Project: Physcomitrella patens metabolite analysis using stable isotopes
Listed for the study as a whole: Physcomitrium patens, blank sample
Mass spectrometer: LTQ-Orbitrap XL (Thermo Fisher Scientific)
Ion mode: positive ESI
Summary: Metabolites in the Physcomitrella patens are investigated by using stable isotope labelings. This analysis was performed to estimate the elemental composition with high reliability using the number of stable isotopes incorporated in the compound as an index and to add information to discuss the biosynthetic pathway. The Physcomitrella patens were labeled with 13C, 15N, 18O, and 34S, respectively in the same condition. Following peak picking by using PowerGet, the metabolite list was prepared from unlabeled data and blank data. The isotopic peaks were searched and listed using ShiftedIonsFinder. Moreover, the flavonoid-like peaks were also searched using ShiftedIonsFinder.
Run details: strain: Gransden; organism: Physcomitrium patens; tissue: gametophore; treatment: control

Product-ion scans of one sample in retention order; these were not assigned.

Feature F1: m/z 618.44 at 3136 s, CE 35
mass_to_charge = { 207.13,209.18,221.27,222.35,225.13,233.18,247.22,299.24,311.30,325.15,329.28,352.34,365.26,391.36,392.25,431.29,432.33,437.45,446.29,472.33,481.22,525.28,526.43,538.28,581.37,582.37,599.39,600.34 };
height = { 7,8,18,5,8,6,5,8,7,14,5,36,6,9,6,5,7,6,7,28,8,55,51,88,10,18,56,100 };

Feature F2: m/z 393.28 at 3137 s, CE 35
mass_to_charge = { 145.14,157.19,158.18,159.20,169.11,175.25,183.12,184.23,187.19,188.23,197.14,209.22,210.16,224.15,226.24,235.28,236.25,240.26,253.22,254.26,265.29,266.25,301.18,302.19,358.34,375.32,376.28,377.10 };
height = { 12,21,18,13,16,14,12,13,13,12,12,17,16,12,12,15,24,13,36,40,13,13,13,16,23,44,100,11 };

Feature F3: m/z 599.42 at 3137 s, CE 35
mass_to_charge = { 209.12,221.18,223.20,233.31,273.28,287.41,291.25,299.30,327.35,365.34,371.30,373.30,377.26,387.36,391.22,401.28,413.42,419.41,431.40,493.36,507.40,525.45,541.36,543.29,557.49,563.48,580.64,581.37 };
height = { 8,34,7,8,11,7,27,10,7,8,13,6,10,7,21,8,8,7,15,9,69,8,9,6,6,28,6,100 };

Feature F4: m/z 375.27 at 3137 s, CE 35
mass_to_charge = { 121.07,145.18,157.14,171.14,173.22,175.15,183.12,187.21,195.09,209.28,211.18,213.24,223.16,225.29,235.17,239.22,251.26,253.15,265.27,266.23,277.29,279.35,291.26,315.30,319.39,333.11,347.31,357.25 };
height = { 23,24,29,17,17,17,22,36,16,25,17,17,27,18,27,21,16,54,24,22,16,23,26,16,19,19,29,100 };

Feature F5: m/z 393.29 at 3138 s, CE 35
mass_to_charge = { 135.23,145.12,157.10,159.20,161.21,169.12,171.13,173.14,175.13,183.22,187.16,197.13,209.27,211.22,221.27,223.22,225.18,235.22,239.24,253.14,265.33,271.37,283.29,301.30,319.32,357.27,374.33,375.30 };
height = { 15,29,33,22,23,24,18,17,31,24,17,24,27,20,13,23,28,36,21,73,19,13,20,35,18,31,24,100 };

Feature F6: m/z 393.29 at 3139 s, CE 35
mass_to_charge = { 145.20,157.12,158.11,159.21,161.18,169.21,170.17,171.17,175.21,187.15,197.18,209.21,210.15,211.20,224.24,225.16,226.10,235.26,236.19,240.29,253.20,254.27,284.25,301.22,302.26,358.32,375.33,376.31 };
height = { 12,18,12,14,12,13,11,12,13,12,16,15,12,13,12,14,12,21,17,13,32,30,19,14,16,19,49,100 };

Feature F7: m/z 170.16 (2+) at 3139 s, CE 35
mass_to_charge = { 58.06,59.05,60.02,112.76,114.15,140.55,182.19,210.34,225.20,238.23,239.26,252.22,253.28,266.24,268.24,280.31,281.27,282.28 };
height = { 26,37,16,3,4,10,3,3,3,36,4,100,11,10,2,32,8,3 };

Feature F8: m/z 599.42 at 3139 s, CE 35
mass_to_charge = { 195.07,207.19,209.14,221.11,223.25,273.26,291.32,299.15,365.20,371.24,377.21,379.43,391.23,401.38,413.36,419.34,431.34,441.36,445.32,493.22,507.36,525.40,541.33,543.44,553.13,563.32,580.70,581.36 };
height = { 6,6,8,23,6,6,14,10,6,27,12,6,16,6,7,7,15,6,7,7,68,8,8,7,7,21,10,100 };

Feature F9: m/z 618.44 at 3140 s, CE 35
mass_to_charge = { 197.25,209.15,221.18,222.22,225.24,259.19,263.26,287.31,299.29,325.22,352.35,365.43,391.29,392.26,394.06,432.38,446.21,472.33,481.48,525.35,526.30,538.35,560.42,564.28,581.69,582.57,599.54,600.42 };
height = { 4,4,16,4,5,4,4,4,7,14,34,6,5,6,4,5,4,19,4,28,52,95,4,8,5,14,42,100 };

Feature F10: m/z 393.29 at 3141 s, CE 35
mass_to_charge = { 145.05,157.16,159.14,161.16,169.20,171.17,173.10,175.24,183.20,187.27,197.25,199.16,209.10,211.22,223.24,225.20,227.26,235.24,239.12,251.19,253.14,265.13,271.30,283.27,301.22,357.25,374.16,375.31 };
height = { 27,45,21,22,18,17,16,24,22,19,18,15,30,17,16,25,14,41,20,14,68,23,19,24,41,19,17,100 };

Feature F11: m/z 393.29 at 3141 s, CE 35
mass_to_charge = { 145.11,157.19,158.15,159.20,161.09,169.10,173.12,175.15,183.22,197.15,209.26,210.23,211.20,225.27,226.20,235.20,236.26,253.20,254.20,266.21,271.32,283.30,293.21,301.17,302.24,358.25,375.35,376.31 };
height = { 13,30,13,16,13,14,17,18,12,12,17,17,18,15,14,24,22,42,36,13,14,13,15,14,20,20,66,100 };

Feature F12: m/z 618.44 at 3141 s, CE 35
mass_to_charge = { 207.15,209.15,221.24,225.11,234.06,247.30,287.29,299.29,311.26,325.17,329.15,352.30,363.56,365.20,378.33,393.98,432.37,472.35,508.40,511.40,525.53,526.41,538.29,560.39,581.40,582.43,599.68,600.41 };
height = { 7,5,14,6,4,6,4,8,9,14,4,33,5,4,4,6,6,19,5,4,21,44,100,5,4,16,30,100 };

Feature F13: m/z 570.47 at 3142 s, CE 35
mass_to_charge = { 177.12,283.19,327.15,371.24,552.53,553.15 };
height = { 2,3,2,100,8,41 };

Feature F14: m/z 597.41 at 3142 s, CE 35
mass_to_charge = { 181.11,207.20,211.16,221.20,261.03,285.36,287.15,291.29,299.37,313.37,324.97,327.39,361.20,365.26,371.25,373.26,375.28,377.25,391.29,401.33,413.39,425.30,429.33,431.35,507.31,541.49,563.36,581.30 };
height = { 5,7,5,25,5,7,6,14,9,4,5,5,5,7,21,7,6,8,13,5,7,6,6,15,73,7,25,100 };

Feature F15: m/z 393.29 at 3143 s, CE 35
mass_to_charge = { 145.12,147.12,157.13,159.11,161.09,169.09,171.19,173.21,175.22,183.22,187.23,197.11,209.07,211.21,223.18,225.13,235.29,237.19,239.13,253.13,265.26,271.18,283.27,301.07,319.31,357.25,374.19,375.25 };
height = { 29,14,46,22,19,24,16,23,28,17,14,25,35,14,18,23,35,16,23,68,22,19,20,50,13,25,26,100 };

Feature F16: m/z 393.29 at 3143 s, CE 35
mass_to_charge = { 145.16,146.16,157.12,160.29,161.11,169.29,173.20,175.19,176.20,183.17,184.26,210.29,224.16,225.23,226.13,235.22,236.23,239.28,240.31,253.26,254.23,267.32,284.21,302.40,358.31,375.28,376.34,377.23 };
height = { 13,10,20,11,11,13,11,15,11,16,11,16,11,13,11,16,23,11,11,20,38,10,14,15,17,52,100,11 };

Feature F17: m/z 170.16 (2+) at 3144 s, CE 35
mass_to_charge = { 58.02,59.02,59.99,113.98,140.58,182.09,210.20,238.23,239.26,252.23,253.28,266.27,280.28,281.39,282.28 };
height = { 28,35,14,4,8,3,6,42,4,100,17,5,31,7,3 };

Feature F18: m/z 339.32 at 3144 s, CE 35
mass_to_charge = { 210.16,224.20,252.24,280.25,321.30 };
height = { 40,2,10,100,3 };

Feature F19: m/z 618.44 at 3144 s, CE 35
mass_to_charge = { 181.08,197.11,209.32,221.27,225.16,233.28,234.24,289.30,299.04,311.34,325.27,329.36,352.34,364.55,365.33,373.32,391.24,392.21,432.35,472.23,481.33,525.36,526.36,538.36,560.44,582.50,599.65,600.41 };
height = { 3,3,4,16,6,3,4,3,3,4,7,3,21,3,6,3,7,5,4,17,5,16,38,81,4,13,34,100 };

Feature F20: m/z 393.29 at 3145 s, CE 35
mass_to_charge = { 144.98,157.15,159.20,161.27,169.11,171.11,175.12,183.16,187.10,197.24,199.15,209.37,211.24,223.21,225.21,235.13,239.17,253.19,265.25,271.29,281.13,283.30,301.09,319.29,357.32,374.36,375.26,376.33 };
height = { 24,37,16,18,27,16,22,16,17,20,13,23,19,20,20,32,22,62,16,17,14,18,47,21,24,25,100,17 };

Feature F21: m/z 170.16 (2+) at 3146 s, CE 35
mass_to_charge = { 58.02,59.02,60.01,86.09,114.17,140.59,141.19,182.26,210.12,238.19,239.28,252.23,253.29,266.26,280.23,281.36,282.27 };
height = { 27,39,17,3,4,10,4,3,3,37,5,100,15,9,33,10,3 };

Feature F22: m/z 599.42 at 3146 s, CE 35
mass_to_charge = { 209.06,221.25,223.20,237.24,249.27,263.13,291.14,299.26,361.19,365.37,371.19,373.30,377.35,379.32,391.35,401.39,413.22,419.47,427.43,431.31,441.30,443.27,507.39,541.45,543.19,563.43,580.87,581.50 };
height = { 6,25,9,6,6,7,11,8,6,7,13,8,7,7,18,6,7,9,8,11,8,7,62,10,8,27,23,100 };

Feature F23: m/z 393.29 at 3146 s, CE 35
mass_to_charge = { 119.15,143.13,145.14,157.06,158.20,159.17,169.15,175.20,188.20,197.33,207.23,210.26,211.25,224.15,226.36,235.23,236.21,240.20,253.14,254.26,266.28,272.23,284.25,302.32,358.33,375.25,376.25,377.13 };
height = { 9,9,13,20,23,11,11,12,13,10,10,15,11,10,10,12,25,12,18,31,10,9,14,15,18,23,100,79 };

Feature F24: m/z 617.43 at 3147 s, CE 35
mass_to_charge = { 221.13,225.04,233.23,263.22,273.22,287.29,299.22,327.22,335.45,339.31,347.30,364.36,365.35,377.39,391.29,409.26,431.38,507.40,511.14,525.34,537.30,543.41,559.33,563.48,581.39,598.82,599.45,600.27 };
height = { 17,7,3,3,3,6,5,4,3,4,3,5,5,3,6,3,7,7,4,91,4,4,8,4,15,28,100,5 };

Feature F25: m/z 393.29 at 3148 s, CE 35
mass_to_charge = { 145.15,157.15,159.10,161.17,169.21,171.12,173.07,175.13,183.11,187.07,197.24,209.21,211.21,221.14,223.27,225.26,235.22,239.18,253.12,265.32,271.33,283.29,301.25,319.31,357.29,374.71,375.34,376.32 };
height = { 26,36,15,21,23,16,21,27,18,25,19,30,15,17,19,20,33,20,55,19,14,27,33,15,25,59,100,14 };

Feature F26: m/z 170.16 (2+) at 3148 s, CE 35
mass_to_charge = { 57.98,59.00,60.01,86.09,114.12,140.68,182.11,210.19,226.22,238.24,239.27,252.18,253.29,266.29,268.26,280.24,281.15,282.37 };
height = { 26,41,15,2,6,12,3,4,3,40,5,100,12,9,2,30,8,3 };

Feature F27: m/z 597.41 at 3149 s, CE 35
mass_to_charge = { 207.26,209.33,221.20,223.05,247.09,249.28,251.28,273.30,277.19,287.20,291.33,299.02,365.32,371.16,373.37,377.33,391.35,413.32,419.10,425.39,431.37,443.36,493.27,507.43,553.47,563.41,580.84,581.51 };
height = { 7,7,42,7,8,7,7,7,7,8,21,7,10,9,8,10,17,10,10,14,14,7,8,67,7,30,8,100 };

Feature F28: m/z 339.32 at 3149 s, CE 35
mass_to_charge = { 210.14,224.29,252.33,280.24,321.23 };
height = { 39,3,11,100,2 };

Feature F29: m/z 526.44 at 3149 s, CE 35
mass_to_charge = { 327.19,508.39,509.11 };
height = { 100,8,72 };

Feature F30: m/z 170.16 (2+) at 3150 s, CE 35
mass_to_charge = { 58.02,59.02,60.10,72.09,86.14,89.08,109.16,110.99,112.52,114.07,123.08,140.75,151.14,154.16,182.24,210.12,226.31,238.24,239.29,250.31,252.26,253.26,266.29,280.25,281.20,282.32 };
height = { 27,41,16,2,3,9,6,2,3,5,3,16,3,4,3,7,2,38,7,2,100,17,8,29,9,3 };

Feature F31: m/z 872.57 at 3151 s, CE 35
mass_to_charge = { 487.43,491.39,522.97,535.58,546.80,553.42,563.23,593.52,607.45,674.85,688.75,693.70,707.03,709.66,710.32,717.86,730.89,758.96,767.40,770.57,785.26,795.58,810.24,814.81,828.43,833.97,836.33,854.25 };
height = { 24,24,25,33,29,29,58,100,23,58,26,22,39,28,42,32,30,38,42,47,44,35,40,41,41,36,31,71 };

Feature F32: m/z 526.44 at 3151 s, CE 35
mass_to_charge = { 220.98,327.21,508.32,509.06 };
height = { 2,100,5,68 };

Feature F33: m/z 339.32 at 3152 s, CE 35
mass_to_charge = { 210.19,224.26,252.39,280.22,321.30 };
height = { 37,3,11,100,3 };

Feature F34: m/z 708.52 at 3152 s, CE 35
mass_to_charge = { 607.23,663.28 };
height = { 10,100 };

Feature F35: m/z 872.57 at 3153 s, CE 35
mass_to_charge = { 675.38,693.00,836.42,837.20,853.33,854.22,854.83 };
height = { 100,37,2,14,5,30,30 };

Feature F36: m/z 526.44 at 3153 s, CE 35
mass_to_charge = { 327.18,508.39,509.22 };
height = { 100,10,63 };

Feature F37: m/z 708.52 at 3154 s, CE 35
mass_to_charge = { 607.33,663.22 };
height = { 10,100 };

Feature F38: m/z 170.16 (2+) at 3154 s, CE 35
mass_to_charge = { 58.00,59.02,60.12,86.07,112.64,114.17,140.67,182.20,210.21,225.15,238.25,239.20,252.23,253.26,266.22,267.35,280.24,281.27,282.30 };
height = { 30,40,16,2,3,3,12,4,3,2,46,6,100,15,8,3,29,10,4 };

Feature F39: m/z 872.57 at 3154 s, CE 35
mass_to_charge = { 368.87,500.18,520.35,521.35,533.48,541.29,561.58,587.48,643.68,653.40,671.98,698.74,741.41,755.59,757.70,772.74,797.67,811.71,813.45,816.89,818.80,829.07,837.66,843.48,844.70,855.61,856.49,872.63 };
height = { 55,33,33,44,65,29,20,30,39,21,26,24,20,39,33,46,21,52,30,40,19,22,30,36,20,100,19,28 };

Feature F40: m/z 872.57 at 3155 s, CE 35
mass_to_charge = { 675.35,692.15,693.01,836.48,837.23,853.46,854.11,854.78 };
height = { 100,3,38,3,12,13,6,47 };

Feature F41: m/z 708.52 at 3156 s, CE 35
mass_to_charge = { 607.36,663.30 };
height = { 10,100 };

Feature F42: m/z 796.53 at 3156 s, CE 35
mass_to_charge = { 423.39,431.58,479.01,501.26,519.22,549.45,581.34,599.27,599.89,601.12,616.22,617.62,663.45,668.46,673.20,680.54,700.73,711.29,715.01,734.20,743.24,744.95,747.53,760.49,761.41,765.12,777.52,778.36 };
height = { 10,7,6,5,19,5,8,100,8,6,6,11,7,5,8,6,5,5,8,6,14,5,5,25,33,11,9,22 };

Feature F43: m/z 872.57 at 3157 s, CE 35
mass_to_charge = { 337.11,375.60,429.28,489.41,503.70,521.33,549.43,553.49,562.23,578.41,586.24,600.56,655.55,657.47,659.81,711.36,755.09,757.80,771.49,784.98,785.63,813.69,827.28,829.36,837.34,841.41,854.47,855.39 };
height = { 14,29,25,13,15,38,12,26,12,16,12,11,15,12,17,11,18,11,16,24,25,61,25,11,11,12,20,100 };

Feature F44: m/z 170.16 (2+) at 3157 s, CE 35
mass_to_charge = { 58.03,59.04,60.08,86.13,112.68,114.18,140.71,182.27,210.29,226.28,238.21,239.37,252.24,253.28,266.23,268.26,280.29,281.28,282.30 };
height = { 27,39,17,2,3,5,14,4,3,2,42,5,100,16,10,3,35,9,4 };

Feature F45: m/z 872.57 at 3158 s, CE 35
mass_to_charge = { 675.37,692.31,692.99,836.43,837.19,853.40,854.54 };
height = { 100,5,27,5,12,10,56 };

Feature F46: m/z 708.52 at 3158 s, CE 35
mass_to_charge = { 607.26,663.24 };
height = { 9,100 };

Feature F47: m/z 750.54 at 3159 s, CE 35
mass_to_charge = { 587.47,588.50,607.14,663.26,664.40,665.40,666.35,713.56,718.26,731.56,732.46 };
height = { 7,10,16,100,4,4,2,4,2,5,4 };

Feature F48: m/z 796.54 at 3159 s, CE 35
mass_to_charge = { 323.55,340.90,412.94,433.44,437.23,467.72,501.47,510.27,518.91,519.70,523.32,557.55,599.37,616.87,623.34,663.50,680.83,704.90,711.52,715.26,743.31,750.19,751.08,759.20,761.07,768.04,777.89,778.69 };
height = { 8,7,7,7,7,6,8,7,12,8,12,6,100,13,8,24,11,7,11,16,30,10,9,8,42,8,8,13 };

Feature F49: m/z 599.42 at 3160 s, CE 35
mass_to_charge = { 221.26,233.06,247.18,273.26,275.22,287.27,291.21,299.37,305.08,311.25,315.28,359.24,365.34,377.29,379.26,381.22,391.21,415.35,419.44,425.34,431.36,441.26,443.28,489.32,499.47,507.29,563.35,581.41 };
height = { 29,6,8,9,11,6,60,6,5,6,7,6,12,7,5,6,13,5,7,13,10,7,6,10,6,68,18,100 };

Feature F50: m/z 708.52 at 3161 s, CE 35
mass_to_charge = { 607.22,608.39,663.30,664.30 };
height = { 9,3,100,19 };

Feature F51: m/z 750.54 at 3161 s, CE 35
mass_to_charge = { 587.45,588.39,607.22,663.26,664.19,665.38,713.32,731.58,732.47 };
height = { 9,7,20,100,2,4,2,4,3 };
